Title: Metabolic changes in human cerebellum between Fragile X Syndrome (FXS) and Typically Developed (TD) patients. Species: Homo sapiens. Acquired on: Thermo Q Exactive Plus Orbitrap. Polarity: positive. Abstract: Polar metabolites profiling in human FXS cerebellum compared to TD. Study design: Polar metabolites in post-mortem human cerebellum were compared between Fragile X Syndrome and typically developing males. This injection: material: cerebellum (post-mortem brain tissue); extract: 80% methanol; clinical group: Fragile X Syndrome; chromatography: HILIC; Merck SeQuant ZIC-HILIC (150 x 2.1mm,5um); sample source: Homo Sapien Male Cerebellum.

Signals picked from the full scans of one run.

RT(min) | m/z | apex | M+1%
4.91 | 267.174 | 5.9e4 | -
4.91 | 88.079 | 4.6e4 | -
4.91 | 212.109 | 3.2e4 | -
4.91 | 154.134 | 2.3e4 | -
4.91 | 286.212 | 2.3e4 | -
4.91 | 107.967 | 2.1e4 | -
4.93 | 241.155 | 1.1e5 | -
4.93 | 113.104 | 3.5e4 | -
4.93 | 444.332 | 2.9e4 | -
4.93 | 150.113 | 2.8e4 | -
4.93 | 186.222 | 2.6e4 | -
4.93 | 223.119 | 2.2e4 | -
4.96 | 198.185 | 2.9e4 | -
4.96 | 304.300 | 2.1e4 | -
4.96 | 225.124 | 2.0e4 | -
4.96 | 168.123 | 1.8e4 | -
4.98 | 753.518 | 2.5e4 | -
4.98 | 83.050 | 1.7e4 | -
5.01 | 208.064 | 6.7e4 | -
5.01 | 126.066 | 4.9e4 | -
5.01 | 143.118 | 3.8e4 | -
5.01 | 536.165 | 2.2e4 | -
5.01 | 242.284 | 1.8e4 | -
5.03 | 88.079 | 3.9e4 | -
5.03 | 156.994 | 2.6e4 | -
5.03 | 219.175 | 2.6e4 | -
5.03 | 307.948 | 2.2e4 | -
5.03 | 212.118 | 2.1e4 | -
5.03 | 302.125 | 2.0e4 | -
5.05 | 156.102 | 2.8e4 | -
5.05 | 193.122 | 2.6e4 | -
5.08 | 119.035 | 1.2e5 | -
5.08 | 122.072 | 3.4e4 | -
5.08 | 533.387 | 3.1e4 | -
5.08 | 307.998 | 3.0e4 | -
5.08 | 97.040 | 2.8e4 | -
5.08 | 307.151 | 2.8e4 | -
5.10 | 110.035 | 1.6e5 | -
5.10 | 183.101 | 1.4e5 | -
5.10 | 119.086 | 1.3e5 | -
5.10 | 236.150 | 7.7e4 | -
5.10 | 196.984 | 5.3e4 | -
5.10 | 134.081 | 3.5e4 | -
5.10 | 171.100 | 3.2e4 | -
5.10 | 370.115 | 3.2e4 | -
5.10 | 166.123 | 3.2e4 | -
5.10 | 136.087 | 3.2e4 | -
5.10 | 211.200 | 3.0e4 | -
5.10 | 190.050 | 2.9e4 | -
5.10 | 175.999 | 2.5e4 | -
5.13 | 215.154 | 1.4e5 | -
5.13 | 169.097 | 9.4e4 | -
5.13 | 120.102 | 5.3e4 | -
5.13 | 108.081 | 3.8e4 | -
5.13 | 226.180 | 3.6e4 | -
5.13 | 134.064 | 3.5e4 | -
5.13 | 202.992 | 2.9e4 | -
5.13 | 245.150 | 2.9e4 | -
5.15 | 137.055 | 1.5e5 | -
5.15 | 181.010 | 1.4e5 | -
5.15 | 200.054 | 1.3e5 | -
5.15 | 137.057 | 1.2e5 | -
5.15 | 224.114 | 9.5e4 | -
5.15 | 275.018 | 7.1e4 | -
5.15 | 251.993 | 6.2e4 | -
5.15 | 124.087 | 5.9e4 | -
5.15 | 240.109 | 5.4e4 | -
5.15 | 94.040 | 4.9e4 | -
5.15 | 200.165 | 4.3e4 | -
5.15 | 140.082 | 3.9e4 | -
5.15 | 140.107 | 3.7e4 | -
5.15 | 258.953 | 3.1e4 | -
5.15 | 277.014 | 2.8e4 | -
5.15 | 126.103 | 2.7e4 | -
5.15 | 350.326 | 2.3e4 | -
5.18 | 225.146 | 1.3e5 | -
5.18 | 129.139 | 1.2e5 | -
5.18 | 136.993 | 9.8e4 | -
5.18 | 200.128 | 9.6e4 | -
5.18 | 139.046 | 7.3e4 | -
5.18 | 311.040 | 6.3e4 | -
5.18 | 206.067 | 3.9e4 | -
5.18 | 533.442 | 3.2e4 | -
5.18 | 202.144 | 2.4e4 | -
5.20 | 283.140 | 7.0e4 | -
5.20 | 152.071 | 6.1e4 | -
5.20 | 200.201 | 4.5e4 | -
5.20 | 178.086 | 3.2e4 | -
5.20 | 468.389 | 2.8e4 | -
5.20 | 200.237 | 2.6e4 | -
5.20 | 184.170 | 2.5e4 | -
5.20 | 156.077 | 2.4e4 | -
5.22 | 205.118 | 7.4e4 | -
5.22 | 160.025 | 6.4e4 | -
5.22 | 137.025 | 4.7e4 | -
5.22 | 150.027 | 3.6e4 | -
5.22 | 206.083 | 3.5e4 | -
5.22 | 134.081 | 2.8e4 | -
5.22 | 515.413 | 2.7e4 | -
5.22 | 242.175 | 2.5e4 | -
5.22 | 100.051 | 2.1e4 | -
5.25 | 258.120 | 6.6e4 | -
5.25 | 111.044 | 4.6e4 | -
5.25 | 181.122 | 1.9e4 | -
5.27 | 132.095 | 3.7e4 | -
5.27 | 286.212 | 2.7e4 | -
5.27 | 180.159 | 2.2e4 | -
5.30 | 268.140 | 1.2e5 | -
5.30 | 209.092 | 6.2e4 | -
5.30 | 150.007 | 3.0e4 | -
5.32 | 121.072 | 4.7e4 | -
5.32 | 114.980 | 4.1e4 | -
5.32 | 120.102 | 2.9e4 | -
5.32 | 98.985 | 2.5e4 | -
5.32 | 342.300 | 1.6e4 | -
5.35 | 270.075 | 1.4e5 | -
5.35 | 246.145 | 5.6e4 | -
5.35 | 212.084 | 5.5e4 | -
5.35 | 173.129 | 4.4e4 | -
5.35 | 319.116 | 3.9e4 | -
5.35 | 176.066 | 3.6e4 | -
5.35 | 193.095 | 3.3e4 | -
5.35 | 165.062 | 3.1e4 | -
5.35 | 156.007 | 3.0e4 | -
5.35 | 370.233 | 2.5e4 | -
5.35 | 256.175 | 2.5e4 | -
5.35 | 174.112 | 2.3e4 | -
5.37 | 87.100 | 1.4e5 | -
5.37 | 228.098 | 7.5e4 | -
5.37 | 272.070 | 6.2e4 | -
5.37 | 445.165 | 5.6e4 | -
5.37 | 124.087 | 4.6e4 | -
5.37 | 209.069 | 4.1e4 | -
5.37 | 341.098 | 4.1e4 | -
5.37 | 185.049 | 3.9e4 | -
5.37 | 159.986 | 2.7e4 | -
5.37 | 610.184 | 2.5e4 | -
5.37 | 328.295 | 2.0e4 | -
5.37 | 82.066 | 1.8e4 | -
5.39 | 128.144 | 3.2e4 | -
5.39 | 269.041 | 2.9e4 | -
5.39 | 156.158 | 2.6e4 | -
5.39 | 141.091 | 2.4e4 | -
5.39 | 144.066 | 2.1e4 | -
5.39 | 142.142 | 1.9e4 | -
5.42 | 328.096 | 3.8e4 | -
5.42 | 134.081 | 3.5e4 | -
5.42 | 300.195 | 3.2e4 | -
5.42 | 392.287 | 3.1e4 | -
5.42 | 191.049 | 2.8e4 | -
5.42 | 278.248 | 2.6e4 | -
5.42 | 107.967 | 2.4e4 | -
5.42 | 188.107 | 2.3e4 | -
5.42 | 272.258 | 2.3e4 | -
5.42 | 216.123 | 2.0e4 | -
5.44 | 173.165 | 2.8e4 | -
5.47 | 203.049 | 7.9e4 | -
5.47 | 246.108 | 6.2e4 | -
5.47 | 183.149 | 3.7e4 | -
5.47 | 796.540 | 2.5e4 | -
5.47 | 240.142 | 2.3e4 | -
5.47 | 138.066 | 2.3e4 | -
5.47 | 377.229 | 2.1e4 | -
5.47 | 758.220 | 2.1e4 | -
5.49 | 234.185 | 2.7e4 | -
5.49 | 97.085 | 2.3e4 | -
5.49 | 638.607 | 1.6e4 | -
5.52 | 162.076 | 6.6e4 | -
5.52 | 239.102 | 6.2e4 | -
5.52 | 96.064 | 2.9e4 | -
5.52 | 154.134 | 2.5e4 | -
5.52 | 219.186 | 2.0e4 | -
5.54 | 76.076 | 1.1e5 | -
5.54 | 174.007 | 4.4e4 | -
5.54 | 302.219 | 3.3e4 | -
5.54 | 222.962 | 2.8e4 | -
5.54 | 124.041 | 2.2e4 | -
5.54 | 153.091 | 2.1e4 | -
5.54 | 119.126 | 1.7e4 | -
5.57 | 231.112 | 3.9e4 | -
5.57 | 684.202 | 3.4e4 | -
5.57 | 228.123 | 3.4e4 | -
5.57 | 134.081 | 3.2e4 | -
5.57 | 256.916 | 2.5e4 | -
5.57 | 340.394 | 2.3e4 | -
5.57 | 212.165 | 2.3e4 | -
5.57 | 162.983 | 2.0e4 | -
5.59 | 119.086 | 1.2e5 | -
5.59 | 184.061 | 1.1e5 | -
5.59 | 124.087 | 4.6e4 | -
5.59 | 285.200 | 3.5e4 | -
5.59 | 113.104 | 3.4e4 | -
5.59 | 112.100 | 2.4e4 | -
5.59 | 237.196 | 2.0e4 | -
5.59 | 258.170 | 1.8e4 | -
5.61 | 198.087 | 1.2e5 | -
5.61 | 138.043 | 1.1e5 | -
5.61 | 241.080 | 9.7e4 | -
5.61 | 202.071 | 6.2e4 | -
5.61 | 257.053 | 3.4e4 | -
